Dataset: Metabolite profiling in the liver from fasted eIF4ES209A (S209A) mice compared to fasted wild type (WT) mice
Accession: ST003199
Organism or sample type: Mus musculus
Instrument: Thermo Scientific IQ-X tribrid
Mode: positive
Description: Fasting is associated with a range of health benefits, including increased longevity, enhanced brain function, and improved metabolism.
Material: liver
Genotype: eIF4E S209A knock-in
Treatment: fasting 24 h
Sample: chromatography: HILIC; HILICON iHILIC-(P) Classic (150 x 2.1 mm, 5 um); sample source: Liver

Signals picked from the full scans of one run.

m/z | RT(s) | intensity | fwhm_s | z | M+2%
161.092 | 208 | 6.9e4 | 22 | - | -
431.225 | 208 | 3.8e4 | 9 | - | -
244.118 | 208 | 3.6e4 | 63 | - | -
209.103 | 208 | 3.6e4 | 25 | - | -
207.124 | 209 | 5.2e5 | 74 | 1 | -
111.055 | 209 | 4.3e5 | 54 | 1 | -
125.071 | 209 | 4.0e5 | 33 | - | -
81.045 | 209 | 3.5e5 | 15 | - | -
604.327 | 209 | 3.2e5 | 33 | 1 | -
253.093 | 209 | 3.1e5 | 11 | - | -
99.055 | 209 | 3.0e5 | 18 | - | -
400.245 | 209 | 2.9e5 | 15 | 1 | -
208.170 | 209 | 2.6e5 | 42 | - | -
423.184 | 209 | 2.5e5 | 16 | - | -
206.140 | 209 | 2.5e5 | 28 | - | -
304.300 | 209 | 2.5e5 | 10 | 1 | -
100.112 | 209 | 2.4e5 | 43 | - | -
202.108 | 209 | 2.2e5 | 22 | - | -
244.155 | 209 | 2.2e5 | 16 | - | -
383.219 | 209 | 2.0e5 | 15 | - | -
270.316 | 209 | 1.8e5 | 16 | 1 | -
139.050 | 209 | 1.7e5 | 12 | - | -
289.178 | 209 | 1.7e5 | 39 | - | -
212.104 | 209 | 1.6e5 | 10 | - | -
330.204 | 209 | 1.4e5 | 22 | - | -
279.094 | 209 | 1.3e5 | 68 | 1 | -
90.055 | 209 | 1.2e5 | 28 | - | -
128.071 | 209 | 1.1e5 | 54 | - | -
111.092 | 209 | 1.1e5 | 15 | - | -
214.082 | 209 | 1.0e5 | 18 | - | -
765.526 | 209 | 1.0e5 | 13 | - | -
185.092 | 209 | 9.7e4 | 21 | - | -
356.280 | 209 | 9.0e4 | 14 | - | -
292.139 | 209 | 8.5e4 | 15 | - | -
193.134 | 209 | 8.2e4 | 39 | - | -
225.135 | 209 | 8.0e4 | 22 | - | -
184.097 | 209 | 7.5e4 | 27 | - | -
158.154 | 209 | 7.5e4 | 40 | - | -
248.128 | 209 | 7.0e4 | 13 | - | -
346.238 | 209 | 7.0e4 | 16 | - | -
